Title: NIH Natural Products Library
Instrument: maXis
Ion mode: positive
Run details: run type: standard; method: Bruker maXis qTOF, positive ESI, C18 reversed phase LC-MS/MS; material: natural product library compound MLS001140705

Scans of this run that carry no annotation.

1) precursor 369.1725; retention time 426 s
strong (>30%): 276.0850 312.6703 327.1110 327.2226

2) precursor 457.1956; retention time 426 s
strong (>30%): 154.9279 260.0864 282.2535 303.2092 331.9523 345.1644 385.1633 401.3204 415.1735 438.4563 452.3930 455.2932
medium (5-30%): 291.2892 377.7583 452.4311

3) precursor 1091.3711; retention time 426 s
strong (>30%): 409.1449 577.3318 579.3295
medium (5-30%): 218.0629 240.9579 242.9543 337.6807 379.1987 395.9163 411.1453 413.2009 537.4098 578.3350 580.3305 581.6873 603.1707 619.8251 715.5473
weak (<5%): 305.8732 359.8868 531.3952 571.2842

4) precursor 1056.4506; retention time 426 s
strong (>30%): 537.3934 538.3964 539.3959
medium (5-30%): 540.3942

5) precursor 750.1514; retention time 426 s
strong (>30%): 709.3763 710.3733 711.3741 712.3748
medium (5-30%): 184.8859 208.1387 219.0927 226.9510 299.0200 333.0592 387.7808 438.0355 487.1954 491.2101 496.0875 571.2319 585.9672 634.7842 693.3605 694.3596 695.3474 709.4645

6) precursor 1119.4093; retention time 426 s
strong (>30%): 537.3926 538.3887
medium (5-30%): 261.1210 269.0305 314.8313 398.4430 537.2471 539.3965 540.3951
weak (<5%): 162.9312 175.0322 265.9609 269.7492 403.1326 412.1659 521.0634 535.4265 536.8735 543.2563 609.3060 609.3404 744.3733

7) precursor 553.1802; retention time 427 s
strong (>30%): 117.9563 119.0841 149.0275 184.8888 208.0729 215.0960 244.1332 298.3472 354.3658 357.9302 419.1719 419.2025 462.2678 495.2816 504.1173 518.8356 529.3515 543.9158 550.2932 550.6091 550.6530 551.6482

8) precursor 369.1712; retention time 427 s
strong (>30%): 222.8978 225.1469 271.8226 283.2645 324.3275 333.8009 335.1659 358.0357

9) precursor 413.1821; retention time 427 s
strong (>30%): 103.0537 104.9332 241.0921 277.1445 316.1326 344.1302 366.4144 397.4508 410.3782
medium (5-30%): 201.8982

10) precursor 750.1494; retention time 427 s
strong (>30%): 693.3411 709.3765 710.3857 711.3812
medium (5-30%): 238.9583 290.8549 333.0595 406.3202 447.1554 458.0880 492.7557 540.3707 544.3707 587.4333 597.2471 635.4570 653.3203 654.3237 656.2956 709.2479 712.3777 716.1179

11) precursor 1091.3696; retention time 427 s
strong (>30%): 240.9607 409.1497 577.3358 578.3359 579.3303 580.3280
medium (5-30%): 201.8812 233.9028 242.9529 313.9917 349.7539 394.7810 410.1436 411.1429 415.2997 419.4674 446.9870 537.3900 577.2275 578.4005 581.3289 813.4397

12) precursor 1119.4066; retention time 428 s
strong (>30%): 537.3915 538.3972
medium (5-30%): 182.8324 226.9465 232.9506 239.0014 265.9612 269.8508 277.0517 306.8799 308.1507 329.2386 330.8838 337.4142 414.0230 473.1055 536.3854 536.7081 539.3882 540.3983 601.3593 608.4717

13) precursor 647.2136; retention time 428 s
strong (>30%): 118.1228 123.0114 130.1559 135.0002 147.0659 235.0395 240.9561 312.0797 347.1752 347.2979 348.1775 392.3133 393.3018 441.2994 498.0893 558.9600 583.6720 601.4325 605.4268 641.8195 644.4239 645.4904

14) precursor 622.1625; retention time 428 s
strong (>30%): 107.0868 169.8342 171.9808 193.1879 213.1331 220.9958 224.9468 232.9875 238.9952 240.9599 242.9600 258.9869 273.8608 305.0735 331.0865 355.1950 394.8403 409.1422 410.1553 537.3867 579.3336 620.4099

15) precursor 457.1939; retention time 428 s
strong (>30%): 129.9856 162.9364 167.9538 174.1408 175.8178 208.0040 209.1653 226.1035 239.1768 242.1934 252.8326 262.2448 272.1415 275.0577 324.3275 326.2048 331.2060 356.2227 360.8240 409.4836 450.0766 452.6644

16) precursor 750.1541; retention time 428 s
strong (>30%): 693.3577 709.3716 710.3854 711.3780
medium (5-30%): 124.9859 161.1351 209.1365 226.9572 237.0730 250.1687 269.1026 316.0582 330.9453 332.1520 333.0642 338.1859 537.3962 653.3131 654.3135 694.3372 695.3471 708.8502

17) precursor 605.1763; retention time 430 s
strong (>30%): 537.3940 603.4000
medium (5-30%): 125.0703 197.9581 248.0292 282.2735 332.7863 358.3026 365.2643 377.0545 385.1631 393.9978 400.9894 427.4778 463.3033 508.9183 535.4585 538.3931 539.1539 539.3978 540.3743 572.9788

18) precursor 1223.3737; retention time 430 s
strong (>30%): 409.1466 577.3298 579.3370
medium (5-30%): 240.9541 308.8914 372.1700 410.1730 430.9166 464.3063 465.1429 537.3951 537.7037 538.3981 577.4143 578.1356 578.3370 579.3948 580.3263 709.3660 710.3849 711.3777 712.3815

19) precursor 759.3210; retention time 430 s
strong (>30%): 107.9617 158.1450 195.9248 240.9589 249.1432 265.9771 277.8868 303.8818 331.1331 377.2787 405.1891 497.2894 517.3038 535.3081 537.3920 605.2448 622.2750 647.4161 648.4595 756.6354
medium (5-30%): 538.3981 539.3665

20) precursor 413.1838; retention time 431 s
strong (>30%): 127.1242 163.1650 201.7708 212.8250 241.0883 245.9618 255.0907 256.7303 304.8785 320.2469 326.1434 326.2621 358.7776 371.1687 375.0399 395.7342 396.4194 400.9537
medium (5-30%): 114.8577 180.0948 409.3906 410.7085

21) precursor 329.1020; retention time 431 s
strong (>30%): 98.9752 102.8921 132.9407 134.9398 146.9379 147.9529 148.9326 148.9568 150.9554 162.9420 164.9264 180.9479 182.9466 184.9454 190.9616 202.9621 204.9524 222.9897 234.9569 245.0263 290.0880 316.1889

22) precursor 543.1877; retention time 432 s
strong (>30%): 162.9388 172.9241 180.9449 181.9559 203.1102 261.0515 288.2198 329.1341 331.1441 539.3796 540.3939 541.4101
medium (5-30%): 182.9371 192.9692 216.9780 219.0014 224.9824 234.9583 236.9530 289.0808 333.1391 401.1299

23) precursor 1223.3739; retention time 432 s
strong (>30%): 577.3323 579.3326
medium (5-30%): 234.8502 240.9567 242.9589 360.0983 409.1458 410.1635 411.1426 476.2097 537.3911 538.4054 539.3843 542.3289 578.3355 580.3365 581.3397 709.3797 710.3790 711.3910 712.3406 712.3900

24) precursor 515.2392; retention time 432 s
strong (>30%): 143.0165
medium (5-30%): 105.0010 115.0208 133.0325 144.0188 145.0109 161.0252

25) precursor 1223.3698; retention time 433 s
strong (>30%): 537.3836 577.3284 578.3293 579.3309
medium (5-30%): 185.0699 242.9588 297.2878 336.1828 388.2198 394.2507 409.1412 410.1699 411.1427 495.3607 538.3898 539.3865 580.3348 704.4951 709.3810 710.3743 711.4052 712.4078

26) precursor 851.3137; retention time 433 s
strong (>30%): 143.0152 144.0140 331.1838 335.1873 537.3931 538.3857 539.3804
medium (5-30%): 143.1031 161.0263 184.8912 199.7769 216.9562 265.9576 322.3266 330.2139 369.3112 462.2159 462.3742 539.4293 540.3977 598.2681 675.9576

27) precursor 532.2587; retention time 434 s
strong (>30%): 115.0212 143.0157
medium (5-30%): 112.8782 143.0816 161.0255 162.0228 178.0837 180.9825 188.8797 203.1298 234.9872 262.9474 292.8569 487.3311 529.4099 530.4041
weak (<5%): 529.3549

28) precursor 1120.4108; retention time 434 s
strong (>30%): 537.3947 538.3944
medium (5-30%): 128.9527 252.9682 270.9335 277.9596 382.4218 403.8038 403.8598 463.5086 473.1045 478.0263 515.4084 538.1972 539.3876 540.4074 541.1053 543.3113 543.7203 543.8821 604.4954 608.4262

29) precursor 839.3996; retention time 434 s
strong (>30%): 325.2691 537.3911 789.9731
medium (5-30%): 95.8596 107.9720 143.0125 243.8715 326.2572 326.3839 327.0890 351.9564 371.1567 537.4541 538.3265 538.3995 538.4927 539.3706 540.4111 623.9488 670.3647 765.2488 837.5482

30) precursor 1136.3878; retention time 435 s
strong (>30%): 537.3892 538.3954 539.3850
medium (5-30%): 121.0170 129.9877 144.0067 153.0064 226.9567 319.1505 324.1799 357.1429 359.8750 465.1898 520.0774 533.6772 540.3834 541.3785 610.7259 622.2944 643.5790 679.5817 715.3069

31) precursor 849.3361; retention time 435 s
strong (>30%): 537.3889
medium (5-30%): 126.1341 143.0158 149.1097 174.1483 184.8901 268.2636 319.0971 329.2174 332.0788 335.2202 337.1982 339.2035 363.1635 401.4635 535.4166 537.2280 538.3901 539.1950 539.4001 632.3438 779.1582

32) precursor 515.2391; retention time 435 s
strong (>30%): 115.0219 143.0162
medium (5-30%): 105.0024 133.0319 144.0204 145.0143 161.0264

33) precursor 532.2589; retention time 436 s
strong (>30%): 143.0156
medium (5-30%): 96.9679 105.0007 115.0231 116.0232 117.0308 133.0418 142.9771 143.0509 144.0230 145.0143 161.0253 198.0845 216.9812 217.9837 256.1059 259.1183 273.1894 303.7054 329.2277 446.2930 529.3869

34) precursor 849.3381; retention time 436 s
strong (>30%): 537.3928
medium (5-30%): 111.1239 142.1241 143.0136 161.0366 162.0358 184.8861 202.9657 266.9879 275.1931 329.2173 330.2144 334.1101 335.1914 335.2351 529.3790 537.1600 538.1014 538.3934 539.3856 641.5019 779.5767

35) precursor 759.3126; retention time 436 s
strong (>30%): 107.9763 175.9525 189.0826 236.0720 243.9466 249.1625 255.0623 317.1951 318.8490 367.3369 419.2228 423.2341 535.3168 537.3864 537.4415 538.3890 539.4273 580.3398 647.4355 647.4711 648.4393 714.6486

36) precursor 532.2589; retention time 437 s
strong (>30%): 143.0168
medium (5-30%): 105.0021 106.0064 115.0207 123.8960 133.0360 158.9624 161.0293 165.1697 169.1064 189.0966 216.9861 219.1728 221.1100 276.7938 365.0561 369.2052 403.1889 427.8083 439.2413 453.7032 474.3971

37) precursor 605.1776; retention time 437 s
strong (>30%): 537.3931 538.3975
medium (5-30%): 111.0464 163.0688 169.0417 194.9543 269.1487 301.1238 320.0305 325.2642 369.2128 400.9826 407.2119 491.2731 496.0445 498.5477 520.3018 534.3599 543.3795 603.3963 603.4088 603.4272

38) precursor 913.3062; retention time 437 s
strong (>30%): 399.2088
medium (5-30%): 129.9518 129.9881 135.0097 157.1534 173.0816 176.0636 191.1052 197.0078 206.9809 269.8643 291.8745 327.9330 329.2065 332.8153 338.7504 400.2124 401.2175 401.2696 401.3095 410.6611 537.4078

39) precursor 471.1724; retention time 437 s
strong (>30%): 116.0491 134.9426 173.1026 228.1164 469.3087
medium (5-30%): 186.1197 414.4327

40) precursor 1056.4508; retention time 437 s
strong (>30%): 537.3945 538.3976 539.3965
medium (5-30%): 540.3972

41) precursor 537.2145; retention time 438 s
strong (>30%): 145.0153 352.2083 355.2802 369.2083 370.2072
medium (5-30%): 116.0274 231.0379 266.9941 274.9551 299.0681 349.8354 388.7809 390.1202 394.7687 399.8744 404.1802 415.0761 422.0061 466.6724 516.7518 527.6900 533.4755

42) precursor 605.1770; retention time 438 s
strong (>30%): 537.3922 538.3926
medium (5-30%): 142.0622 187.1688 212.9441 234.9569 266.0940 273.0476 274.1109 279.1357 294.1733 302.8281 335.8654 416.2935 439.0441 452.7105 493.2235 507.7338 602.3937 602.7308 603.3867 603.4402

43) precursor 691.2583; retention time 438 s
strong (>30%): 191.8621 198.9816 240.1964 261.1499 265.9609 311.2881 378.8383 394.8122 398.3039 432.9890 436.2586 493.6789 499.3377 537.3968 571.3223 605.4255 606.4175 607.4061 651.9274 687.4575 688.9507 689.5725

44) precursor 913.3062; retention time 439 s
strong (>30%): 399.2053 538.3848
medium (5-30%): 156.1404 226.9510 233.1148 243.0736 262.8702 282.3304 303.9340 327.9394 331.1006 341.9475 382.3055 397.1131 401.1410 401.2143 403.1885 403.2451 537.3784 537.4254 540.4070 911.4589

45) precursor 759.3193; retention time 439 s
strong (>30%): 103.0779 107.9679 160.9809 199.1754 249.0270 348.2439 405.2092 424.1758 449.8186 480.0137 511.1344 535.3390 537.3232 537.3904 539.3712 540.3995 553.2568 647.4449 648.4554 649.4529 692.4941 757.6377

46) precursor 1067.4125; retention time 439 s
strong (>30%): 553.3644
medium (5-30%): 172.1216 225.0720 250.1842 256.2650 313.1885 341.1237 370.1954 466.3029 537.3873 539.3975 540.3980 549.3223 550.3677 551.4155 552.4053 553.2485 554.2572 554.3685 555.3652 556.3743 783.3816

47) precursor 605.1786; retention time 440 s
strong (>30%): 537.3922 538.3964 603.4421
medium (5-30%): 231.8979 246.9992 319.0833 347.1826 354.8565 387.2481 418.4649 452.3085 458.4839 509.1431 513.7883 523.3694 537.2103 540.3934 543.3817 569.3547 602.5551 603.2881 603.3333

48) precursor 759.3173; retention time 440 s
strong (>30%): 143.0175 226.9510 243.9495 247.1462 249.1653 258.9611 423.1641 444.1389 479.2374 517.3157 523.1053 537.3118 537.3910 538.3734 641.6979 647.4453 648.4606 648.6490 692.5183 757.4572 757.5065 757.7092

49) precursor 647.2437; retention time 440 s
strong (>30%): 119.0829 133.9822 137.0114 147.1176 152.9770 159.0326 189.1636 272.9359 292.1187 336.2705 385.2141 385.3040 387.2324 441.2949 488.8359 504.8723 520.2551 532.9380 538.4150 591.3563 591.3902 643.4409

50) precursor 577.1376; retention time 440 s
strong (>30%): 212.0245 240.9601 242.9565 409.1442 575.4228
medium (5-30%): 107.0888 156.0795 170.9439 182.9318 186.9480 233.1179 241.9486 289.1870 292.9288 306.3643 351.3224 376.3015 410.1602 450.1760 558.4238 575.2157 575.3535

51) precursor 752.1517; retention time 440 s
strong (>30%): 709.3784 710.3759 711.3753 712.3823
medium (5-30%): 164.1172 241.1753 253.0698 331.1499 349.1110 507.2158 521.2297 537.3823 568.9274 597.5724 653.2999 655.3165 693.3350 694.3507 696.3470 697.3452 749.5655 750.5043

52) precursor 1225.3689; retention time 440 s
strong (>30%): 577.3326 578.3318 579.3298
medium (5-30%): 222.9600 240.9603 368.2030 388.1298 409.1436 410.1345 411.1405 412.1474 447.4412 537.3987 538.3938 539.4048 580.3383 581.3208 582.3430 709.3740 710.3721 711.3765 712.3857

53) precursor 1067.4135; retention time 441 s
strong (>30%): 551.4039 553.3682 554.3707
medium (5-30%): 178.1376 269.0313 307.1703 313.1895 422.2773 449.9044 452.3562 464.9513 466.2826 476.0677 504.3819 537.3946 538.4047 549.3424 552.4067 553.2541 553.4411 555.3737 556.4423

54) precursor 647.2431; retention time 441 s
strong (>30%): 123.0181 129.8271 130.1539 133.1017 134.1093 137.0033 138.0094 139.0072 147.1169 153.0020 154.0081 214.2653 235.0543 347.1714 373.3047 403.2531 441.2965 537.3987 538.3961 561.3853 606.3636 645.4966

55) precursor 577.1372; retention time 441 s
strong (>30%): 107.9890 143.0321 186.9484 240.9567 241.9609 242.9557 243.9626 409.1326 410.1814 501.3761 540.3809 540.8298 573.4194 575.3686 575.4208
medium (5-30%): 168.9377 189.9433 198.9429 212.9505 397.7928 477.8281 489.3738

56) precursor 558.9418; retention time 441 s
strong (>30%): 108.0882 184.8810 221.1367 239.0911 300.2749 352.1333 363.3584 377.2992 396.4522 431.0832 439.3457 442.1243 551.5745 554.1249 556.1178 557.3576 557.4262

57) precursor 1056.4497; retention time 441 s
strong (>30%): 537.3953 538.3984 539.3958
medium (5-30%): 540.3967

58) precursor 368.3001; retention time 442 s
strong (>30%): 132.1208 134.9404 177.0978 180.8038 196.9687 285.1708 295.1069 302.1367 324.3257 338.9117 341.6763 366.3579
medium (5-30%): 259.2469

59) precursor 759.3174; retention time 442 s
strong (>30%): 147.1193 175.9554 207.0726 248.0676 249.1157 249.1566 250.1802 324.2278 341.0585 497.7483 535.3543 535.8748 536.3080 537.3972 538.1486 538.3946 541.2696 647.4330 648.4475 692.3868 714.4158 757.4976

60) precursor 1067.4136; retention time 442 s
strong (>30%): 537.3973 538.3949 553.3661 554.3671
medium (5-30%): 176.1111 285.8432 287.2582 385.1640 417.7249 443.7952 521.5734 550.3138 551.3830 551.4185 552.4174 553.2609 553.4705 554.2531 555.3619 555.4979 556.3728 677.4554

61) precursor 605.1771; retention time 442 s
strong (>30%): 537.3943 603.4394
medium (5-30%): 109.1023 132.0520 133.0878 155.0917 228.1412 247.1561 329.1125 420.2263 421.3327 422.4446 428.8254 462.1228 477.0492 518.4055 538.3995 539.4061 542.3346 565.2031 600.9548 603.3166

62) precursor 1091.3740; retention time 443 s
strong (>30%): 577.3346 578.3410 579.3301
medium (5-30%): 240.9606 242.9550 409.1447 410.1507 411.1465 580.3284 581.3392
weak (<5%): 168.9391 199.1592 371.1694 412.1484 457.3092 581.3241

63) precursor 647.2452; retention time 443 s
strong (>30%): 121.0152 123.0129 130.0947 130.1606 135.0063 152.9970 155.0744 173.1261 180.9482 235.0422 281.1417 291.1101 291.1192 292.0988 337.2719 347.1811 368.2380 535.3354 537.3851 591.3802 594.4201 645.4758
